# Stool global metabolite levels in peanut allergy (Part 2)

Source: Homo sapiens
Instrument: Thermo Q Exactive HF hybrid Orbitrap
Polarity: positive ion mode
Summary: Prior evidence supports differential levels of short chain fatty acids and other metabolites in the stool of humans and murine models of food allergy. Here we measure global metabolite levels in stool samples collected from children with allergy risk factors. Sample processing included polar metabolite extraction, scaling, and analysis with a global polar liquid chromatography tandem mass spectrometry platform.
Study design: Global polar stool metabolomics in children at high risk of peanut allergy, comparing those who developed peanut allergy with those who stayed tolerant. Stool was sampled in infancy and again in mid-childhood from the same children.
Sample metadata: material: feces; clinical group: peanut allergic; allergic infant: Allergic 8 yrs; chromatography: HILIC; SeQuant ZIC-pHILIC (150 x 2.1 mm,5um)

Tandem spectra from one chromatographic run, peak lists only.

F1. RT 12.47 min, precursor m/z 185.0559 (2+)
```text
m/z: 58.934 Int.: 2
m/z: 75.076 Int.: 9
m/z: 76.038 Int.: 2
m/z: 79.382 Int.: 2
m/z: 94.029 Int.: 13
m/z: 120.082 Int.: 3
m/z: 122.024 Int.: 6
m/z: 140.034 Int.: 22
m/z: 167.091 Int.: 15
m/z: 168.029 Int.: 100
m/z: 185.056 Int.: 5
```

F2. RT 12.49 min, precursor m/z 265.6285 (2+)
```text
m/z: 56.050 Int.: 5
m/z: 84.081 Int.: 100
m/z: 87.045 Int.: 20
m/z: 130.086 Int.: 34
m/z: 227.153 Int.: 2
m/z: 243.118 Int.: 3
m/z: 265.628 Int.: 16
m/z: 300.317 Int.: 2
m/z: 315.135 Int.: 14
m/z: 401.171 Int.: 79
m/z: 444.212 Int.: 9
```

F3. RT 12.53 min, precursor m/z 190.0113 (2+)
```text
m/z: 72.338 Int.: 4
m/z: 72.363 Int.: 5
m/z: 75.472 Int.: 4
m/z: 78.747 Int.: 4
m/z: 78.786 Int.: 7
m/z: 78.791 Int.: 5
m/z: 82.329 Int.: 4
m/z: 107.869 Int.: 5
m/z: 116.071 Int.: 6
m/z: 121.773 Int.: 5
m/z: 130.050 Int.: 5
m/z: 149.023 Int.: 12
m/z: 172.097 Int.: 13
m/z: 190.011 Int.: 100
```

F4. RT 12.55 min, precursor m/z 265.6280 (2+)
```text
m/z: 56.050 Int.: 6
m/z: 78.842 Int.: 2
m/z: 84.081 Int.: 100
m/z: 87.045 Int.: 18
m/z: 120.081 Int.: 6
m/z: 130.086 Int.: 32
m/z: 154.450 Int.: 2
m/z: 265.629 Int.: 15
m/z: 315.135 Int.: 11
m/z: 401.171 Int.: 74
m/z: 444.212 Int.: 8
```

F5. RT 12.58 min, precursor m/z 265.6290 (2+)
```text
m/z: 56.050 Int.: 2
m/z: 84.081 Int.: 100
m/z: 87.045 Int.: 15
m/z: 120.081 Int.: 3
m/z: 130.087 Int.: 30
m/z: 265.629 Int.: 12
m/z: 315.134 Int.: 10
m/z: 401.170 Int.: 70
m/z: 444.212 Int.: 6
```

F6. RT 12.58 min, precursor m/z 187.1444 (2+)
```text
m/z: 58.066 Int.: 8
m/z: 58.929 Int.: 1
m/z: 70.066 Int.: 5
m/z: 70.688 Int.: 2
m/z: 78.081 Int.: 2
m/z: 84.045 Int.: 2
m/z: 84.081 Int.: 22
m/z: 93.643 Int.: 2
m/z: 100.076 Int.: 8
m/z: 127.123 Int.: 19
m/z: 130.086 Int.: 2
m/z: 142.087 Int.: 9
m/z: 170.118 Int.: 18
m/z: 187.144 Int.: 100
```

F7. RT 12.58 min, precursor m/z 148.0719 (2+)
```text
m/z: 56.050 Int.: 9
m/z: 60.045 Int.: 36
m/z: 84.045 Int.: 100
m/z: 85.040 Int.: 31
m/z: 88.040 Int.: 26
m/z: 102.056 Int.: 35
m/z: 102.067 Int.: 9
m/z: 105.066 Int.: 18
m/z: 106.050 Int.: 25
m/z: 112.076 Int.: 4
m/z: 130.050 Int.: 31
m/z: 130.087 Int.: 13
m/z: 131.045 Int.: 23
m/z: 148.072 Int.: 69
```

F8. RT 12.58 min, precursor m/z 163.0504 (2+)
```text
m/z: 56.050 Int.: 6
m/z: 66.035 Int.: 9
m/z: 75.447 Int.: 2
m/z: 78.035 Int.: 2
m/z: 89.060 Int.: 6
m/z: 90.034 Int.: 19
m/z: 94.029 Int.: 35
m/z: 112.040 Int.: 7
m/z: 117.045 Int.: 38
m/z: 140.034 Int.: 100
m/z: 163.050 Int.: 91
m/z: 168.066 Int.: 4
m/z: 181.061 Int.: 5
```

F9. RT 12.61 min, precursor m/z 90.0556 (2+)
```text
m/z: 67.046 Int.: 11
m/z: 69.810 Int.: 10
m/z: 72.082 Int.: 100
m/z: 72.713 Int.: 12
m/z: 72.737 Int.: 10
m/z: 72.749 Int.: 24
m/z: 73.085 Int.: 11
m/z: 75.839 Int.: 11
m/z: 75.869 Int.: 9
m/z: 75.878 Int.: 12
m/z: 79.212 Int.: 13
m/z: 79.229 Int.: 9
m/z: 86.577 Int.: 10
m/z: 90.056 Int.: 30
```

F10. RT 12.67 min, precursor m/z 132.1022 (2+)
```text
m/z: 69.071 Int.: 5
m/z: 72.805 Int.: 4
m/z: 75.900 Int.: 4
m/z: 75.947 Int.: 4
m/z: 75.953 Int.: 4
m/z: 75.976 Int.: 4
m/z: 79.282 Int.: 5
m/z: 79.288 Int.: 4
m/z: 86.097 Int.: 100
m/z: 86.346 Int.: 4
m/z: 86.653 Int.: 4
m/z: 96.081 Int.: 4
m/z: 121.757 Int.: 4
m/z: 132.102 Int.: 22
```

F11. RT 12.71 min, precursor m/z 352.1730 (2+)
```text
m/z: 55.030 Int.: 4
m/z: 70.066 Int.: 15
m/z: 72.082 Int.: 30
m/z: 97.077 Int.: 15
m/z: 112.087 Int.: 3
m/z: 114.103 Int.: 100
m/z: 158.092 Int.: 5
m/z: 164.071 Int.: 3
m/z: 277.166 Int.: 6
m/z: 300.320 Int.: 3
m/z: 330.179 Int.: 36
m/z: 502.267 Int.: 8
m/z: 546.257 Int.: 10
```

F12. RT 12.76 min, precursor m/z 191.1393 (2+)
```text
m/z: 55.055 Int.: 3
m/z: 70.066 Int.: 86
m/z: 75.863 Int.: 3
m/z: 79.154 Int.: 3
m/z: 79.197 Int.: 3
m/z: 110.097 Int.: 15
m/z: 116.071 Int.: 23
m/z: 128.107 Int.: 56
m/z: 130.066 Int.: 11
m/z: 155.118 Int.: 13
m/z: 156.102 Int.: 22
m/z: 173.129 Int.: 51
m/z: 174.113 Int.: 100
m/z: 191.138 Int.: 23
```
